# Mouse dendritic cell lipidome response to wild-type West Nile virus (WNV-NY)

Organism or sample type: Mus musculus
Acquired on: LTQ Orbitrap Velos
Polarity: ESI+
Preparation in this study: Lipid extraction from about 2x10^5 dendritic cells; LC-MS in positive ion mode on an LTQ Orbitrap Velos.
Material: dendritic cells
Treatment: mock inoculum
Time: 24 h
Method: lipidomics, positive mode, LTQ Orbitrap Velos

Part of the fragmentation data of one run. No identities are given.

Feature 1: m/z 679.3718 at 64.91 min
m/z 184.0257 intensiteit 260,
m/z 309.2481 intensiteit 999,
m/z 310.3366 intensiteit 699,
m/z 323.3211 intensiteit 81,
m/z 379.4596 intensiteit 243,
m/z 395.4543 intensiteit 85,
m/z 423.3948 intensiteit 203,
m/z 451.3986 intensiteit 142,
m/z 469.4496 intensiteit 120,
m/z 523.4755 intensiteit 188,
m/z 535.3666 intensiteit 190,
m/z 536.4858 intensiteit 263,
m/z 550.5163 intensiteit 97,
m/z 607.6141 intensiteit 88,
m/z 623.4260 intensiteit 342,
m/z 660.9450 intensiteit 179,
m/z 661.5728 intensiteit 867,
m/z 662.5309 intensiteit 351

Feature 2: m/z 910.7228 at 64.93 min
m/z 283.3300 intensiteit 187,
m/z 285.2870 intensiteit 131,
m/z 311.3675 intensiteit 161,
m/z 339.3543 intensiteit 136,
m/z 475.5356 intensiteit 151,
m/z 516.3960 intensiteit 126,
m/z 637.6299 intensiteit 130,
m/z 655.7004 intensiteit 296,
m/z 656.7467 intensiteit 135,
m/z 659.2944 intensiteit 145,
m/z 704.6599 intensiteit 118,
m/z 721.6731 intensiteit 133,
m/z 740.8418 intensiteit 175,
m/z 821.9755 intensiteit 145,
m/z 851.4353 intensiteit 248,
m/z 854.5170 intensiteit 178,
m/z 892.8373 intensiteit 999,
m/z 893.7467 intensiteit 345

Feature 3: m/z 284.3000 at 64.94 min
m/z 142.1317 intensiteit 24,
m/z 150.1969 intensiteit 26,
m/z 151.1772 intensiteit 26,
m/z 156.1752 intensiteit 40,
m/z 172.1465 intensiteit 36,
m/z 179.0980 intensiteit 25,
m/z 182.2312 intensiteit 23,
m/z 185.1134 intensiteit 30,
m/z 212.2645 intensiteit 26,
m/z 214.2122 intensiteit 53,
m/z 224.1958 intensiteit 31,
m/z 227.2858 intensiteit 46,
m/z 247.2938 intensiteit 131,
m/z 248.2858 intensiteit 352,
m/z 249.2361 intensiteit 438,
m/z 249.8374 intensiteit 46,
m/z 266.2469 intensiteit 628,
m/z 267.2404 intensiteit 999

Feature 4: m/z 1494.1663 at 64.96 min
m/z 734.5629 intensiteit 909,
m/z 748.6187 intensiteit 110,
m/z 760.6187 intensiteit 999,
m/z 761.6458 intensiteit 39,
m/z 774.6252 intensiteit 125,
m/z 917.6898 intensiteit 45,
m/z 943.6528 intensiteit 46,
m/z 1435.1604 intensiteit 56

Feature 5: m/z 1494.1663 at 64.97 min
m/z 734.6500 intensiteit 911,
m/z 748.7651 intensiteit 114,
m/z 760.6434 intensiteit 999,
m/z 761.5966 intensiteit 22,
m/z 774.6832 intensiteit 148,
m/z 917.8678 intensiteit 48,
m/z 943.7830 intensiteit 58,
m/z 1435.1772 intensiteit 52

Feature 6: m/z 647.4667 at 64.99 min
m/z 347.2047 intensiteit 65,
m/z 385.2443 intensiteit 110,
m/z 441.3353 intensiteit 999,
m/z 442.3447 intensiteit 160,
m/z 591.4557 intensiteit 321,
m/z 592.4891 intensiteit 72,
m/z 628.6905 intensiteit 20,
m/z 629.6799 intensiteit 88,
m/z 630.5779 intensiteit 39

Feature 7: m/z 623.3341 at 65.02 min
m/z 117.0115 intensiteit 999,
m/z 147.0223 intensiteit 147,
m/z 159.0225 intensiteit 100,
m/z 165.0332 intensiteit 169,
m/z 210.9946 intensiteit 47,
m/z 211.0544 intensiteit 78,
m/z 215.0857 intensiteit 129,
m/z 229.0055 intensiteit 75,
m/z 297.1285 intensiteit 39,
m/z 305.0374 intensiteit 48,
m/z 323.1809 intensiteit 139,
m/z 331.0901 intensiteit 139,
m/z 353.1917 intensiteit 296,
m/z 361.1010 intensiteit 522,
m/z 371.2030 intensiteit 123,
m/z 387.1534 intensiteit 235,
m/z 417.1640 intensiteit 887,
m/z 623.3293 intensiteit 164

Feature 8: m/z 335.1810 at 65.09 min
m/z 193.0659 intensiteit 29,
m/z 205.0309 intensiteit 48,
m/z 213.0817 intensiteit 73,
m/z 215.1067 intensiteit 83,
m/z 222.9989 intensiteit 213,
m/z 243.1610 intensiteit 449,
m/z 271.1906 intensiteit 439,
m/z 277.1185 intensiteit 77,
m/z 279.1129 intensiteit 999,
m/z 281.1178 intensiteit 76,
m/z 305.1543 intensiteit 32,
m/z 317.2622 intensiteit 69

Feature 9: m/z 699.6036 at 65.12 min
m/z 269.2775 intensiteit 57,
m/z 357.2545 intensiteit 424,
m/z 375.2711 intensiteit 130,
m/z 385.4108 intensiteit 27,
m/z 429.3011 intensiteit 999,
m/z 447.1400 intensiteit 49,
m/z 681.5715 intensiteit 475,
m/z 682.5329 intensiteit 28

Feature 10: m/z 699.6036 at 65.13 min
m/z 269.2993 intensiteit 46,
m/z 357.2606 intensiteit 422,
m/z 375.2652 intensiteit 132,
m/z 385.3662 intensiteit 22,
m/z 429.3200 intensiteit 999,
m/z 447.1157 intensiteit 59,
m/z 681.6045 intensiteit 448,
m/z 682.5946 intensiteit 35,
m/z 699.6077 intensiteit 63

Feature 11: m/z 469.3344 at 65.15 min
m/z 123.0693 intensiteit 52,
m/z 157.0945 intensiteit 53,
m/z 213.1947 intensiteit 127,
m/z 329.2026 intensiteit 999,
m/z 371.3675 intensiteit 47,
m/z 381.4463 intensiteit 69,
m/z 397.4320 intensiteit 184,
m/z 413.1357 intensiteit 93,
m/z 423.2658 intensiteit 52,
m/z 427.4903 intensiteit 100,
m/z 437.4594 intensiteit 56,
m/z 451.4566 intensiteit 754,
m/z 452.4598 intensiteit 232

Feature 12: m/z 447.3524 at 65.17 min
m/z 85.1037 intensiteit 229,
m/z 99.1268 intensiteit 202,
m/z 141.0931 intensiteit 718,
m/z 149.0345 intensiteit 65,
m/z 289.0959 intensiteit 999,
m/z 307.1674 intensiteit 325
